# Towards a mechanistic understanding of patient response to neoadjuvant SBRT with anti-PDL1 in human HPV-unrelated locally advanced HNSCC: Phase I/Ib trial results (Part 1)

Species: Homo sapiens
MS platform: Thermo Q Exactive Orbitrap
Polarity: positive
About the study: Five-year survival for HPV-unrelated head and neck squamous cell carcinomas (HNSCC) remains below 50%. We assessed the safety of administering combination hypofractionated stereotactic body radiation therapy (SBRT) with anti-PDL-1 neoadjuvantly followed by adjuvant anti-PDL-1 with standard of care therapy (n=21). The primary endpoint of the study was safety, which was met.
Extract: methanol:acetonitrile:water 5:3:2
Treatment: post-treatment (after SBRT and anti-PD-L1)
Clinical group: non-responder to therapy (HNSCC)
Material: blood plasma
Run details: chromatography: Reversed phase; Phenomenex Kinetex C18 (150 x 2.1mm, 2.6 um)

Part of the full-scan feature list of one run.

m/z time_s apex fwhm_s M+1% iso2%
79.990 37 2.1e5 2 - -
255.120 37 1.6e5 3 - -
474.939 37 1.6e5 2 - -
192.074 37 1.4e5 2 - -
406.952 37 1.2e5 2 - -
216.015 37 1.2e5 1 - -
745.345 37 1.1e5 1 - -
616.809 37 1.0e5 1 - -
776.793 37 3.5e5 1 - -
886.758 37 3.3e5 2 - -
271.951 37 3.2e5 2 - -
844.780 37 3.1e5 2 - -
328.884 37 2.8e5 2 - -
276.871 37 2.6e5 1 - -
342.860 37 2.4e5 2 - -
559.131 37 2.3e5 6 - -
616.855 37 2.3e5 2 - -
912.767 37 2.1e5 1 - -
197.101 37 2.0e5 2 - -
810.784 37 1.8e5 1 - -
301.962 37 1.4e5 1 - -
391.952 37 1.3e5 1 - -
84.912 37 1.3e5 2 - -
132.987 37 1.2e5 4 - -
193.035 37 1.0e5 1 - -
634.150 37 1.0e5 1 - -
542.926 37 9.4e4 2 - -
490.913 37 8.2e4 2 - -
376.983 38 3.5e5 1 - -
275.001 38 2.4e5 1 - -
305.960 38 2.3e5 1 - -
165.988 38 1.6e5 2 - -
180.003 38 3.5e5 2 - -
308.954 38 2.9e5 2 - -
145.048 38 1.8e5 2 - -
222.988 38 1.8e5 1 - -
237.973 38 1.7e5 1 - -
221.042 38 1.1e5 1 - -
399.090 38 3.5e5 1 - -
220.557 38 3.5e5 3 - -
148.935 38 3.4e5 2 - -
309.016 38 2.9e5 1 - -
298.052 38 2.8e5 4 - -
185.960 38 2.5e5 3 - -
139.531 38 2.5e5 3 - -
114.893 38 2.4e5 3 - -
106.087 38 2.3e5 2 - -
130.526 38 2.2e5 3 - -
445.086 38 1.8e5 2 - -
207.998 38 1.6e5 1 - -
276.985 39 3.5e5 2 - -
170.042 39 3.5e5 3 - -
138.906 39 3.2e5 3 - -
101.071 39 3.1e5 6 - -
214.836 39 2.9e5 2 - -
300.985 39 2.8e5 3 - -
479.050 39 2.5e5 2 - -
356.946 39 2.5e5 3 - -
314.961 39 2.4e5 3 - -
350.049 39 2.3e5 2 - -
140.903 39 1.8e5 3 - -
214.057 39 1.8e5 4 - -
409.080 39 1.7e5 2 - -
94.066 39 1.6e5 2 - -
231.145 39 1.9e5 2 - -
118.809 39 1.9e5 3 - -
117.371 39 1.9e5 3 - -
298.100 39 1.8e5 2 - -
157.061 39 1.5e5 5 - -
189.073 39 3.1e5 1 - -
143.082 39 3.0e5 2 - -
414.045 39 2.8e5 1 - -
88.113 39 2.7e5 1 - -
110.072 39 2.6e5 2 - -
173.042 39 2.5e5 2 - -
289.040 39 2.3e5 1 - -
163.060 39 1.7e5 7 - -
221.064 39 1.6e5 2 - -
441.109 39 1.4e5 2 - -
112.051 39 1.2e5 3 - -
399.110 39 9.6e4 3 - -
100.040 39 9.4e4 24 - -
431.039 40 3.5e5 1 - -
233.982 40 3.1e5 1 - -
115.039 40 3.0e5 11 - -
157.097 40 2.9e5 2 - -
121.040 40 2.9e5 1 - -
170.033 40 2.8e5 2 - -
208.042 40 2.6e5 1 - -
110.060 40 2.6e5 60 - -
69.071 40 2.5e5 1 - -
181.009 40 2.4e5 2 - -
255.037 40 2.4e5 3 - -
288.929 40 2.3e5 1 - -
231.097 40 2.2e5 1 - -
154.047 40 2.1e5 3 - -
80.050 40 2.1e5 2 - -
113.035 40 2.1e5 2 - -
214.051 40 1.9e5 2 - -
202.118 40 1.8e5 2 - -
188.035 40 1.7e5 2 - -
215.128 40 1.6e5 3 - -
142.086 40 1.6e5 1 - -
99.045 40 1.5e5 66 - -
175.048 40 1.3e5 1 - -
117.055 40 1.2e5 4 - -
125.071 40 1.1e5 67 - -
171.063 40 1.1e5 3 - -
142.049 40 1.1e5 4 - -
101.060 40 9.8e4 66 - -
124.039 40 3.6e5 75 - -
154.990 40 3.0e5 2 - -
154.123 40 2.6e5 2 - -
187.096 40 2.3e5 4 - -
158.003 40 1.9e5 4 - -
263.013 40 1.8e5 5 - -
249.045 40 1.6e5 3 - -
199.046 40 1.5e5 3 - -
158.012 40 1.5e5 2 - -
154.050 40 1.1e5 3 - -
261.131 40 3.2e5 1 - -
171.076 40 2.7e5 6 - -
139.018 40 2.3e5 2 - -
180.086 40 2.3e5 4 - -
97.534 40 2.1e5 2 - -
332.140 40 2.1e5 1 - -
178.134 40 2.0e5 1 - -
182.985 40 1.8e5 3 - -
110.020 40 1.7e5 4 - -
149.060 40 1.6e5 1 - -
111.021 40 1.6e5 1 - -
459.069 40 1.5e5 3 - -
246.170 40 1.5e5 1 - -
332.958 40 1.5e5 1 - -
90.092 40 1.4e5 68 - -
437.087 40 1.4e5 3 - -
227.079 40 1.4e5 1 - -
277.020 40 1.3e5 2 - -
100.113 40 1.2e5 1 - -
134.039 40 1.2e5 3 - -
178.009 40 3.4e5 2 - -
360.988 40 3.2e5 2 - -
181.072 40 2.5e5 6 - -
97.077 40 1.8e5 8 - -
380.970 40 1.6e5 2 - -
124.938 40 1.2e5 3 - -
181.026 40 1.1e5 3 - -
240.180 40 1.1e5 2 - -
257.074 41 1.5e5 3 - -
200.907 41 1.3e5 2 - -
338.985 41 1.3e5 2 - -
376.962 41 1.1e5 2 - -
185.128 41 1.0e5 3 - -
84.058 41 1.7e5 6 - -
174.896 41 6.9e4 2 - -
274.092 41 6.0e4 2 - -
127.087 41 4.9e4 48 - -
228.232 41 4.7e4 5 - -
235.165 42 3.2e5 2 - -
339.006 42 2.7e5 2 - -
278.881 42 1.5e5 2 - -
310.113 42 7.1e4 3 - -
196.878 42 6.2e4 1 - -
127.073 42 4.3e4 45 - -
233.113 42 3.6e4 3 - -
171.149 42 2.3e5 50 - -
218.984 42 1.6e5 5 - -
382.865 42 7.8e4 3 - -
610.183 42 4.9e4 5 - -
158.154 42 4.8e4 18 - -
267.012 42 3.8e4 2 - -
177.087 42 3.2e5 7 - -
133.050 42 2.5e5 4 - -
84.056 42 1.9e5 58 - -
261.037 42 1.7e5 2 - -
240.925 42 1.3e5 3 - -
214.092 42 1.3e5 3 - -
156.984 42 1.2e5 10 - -
100.989 42 1.1e5 4 - -
111.044 42 8.1e4 66 - -
197.065 42 7.8e4 2 - -
116.995 42 7.1e4 4 - -
98.061 42 6.8e4 22 - -
187.071 42 6.3e4 6 - -
75.101 42 4.9e4 7 - -
146.053 42 4.8e4 61 - -
75.045 42 4.7e4 6 - -
73.029 42 4.7e4 5 - -
155.081 42 4.4e4 62 - -
345.962 42 3.3e4 2 - -
191.102 43 3.3e5 5 - -
201.984 43 1.5e5 5 - -
116.011 43 8.4e4 2 - -
89.060 43 7.5e4 64 - -
317.056 43 6.1e4 4 - -
446.120 43 6.1e4 48 - -
385.980 43 4.8e4 3 - -
447.117 43 3.8e4 7 - -
172.170 43 3.4e4 7 - -
205.082 43 2.1e5 6 - -
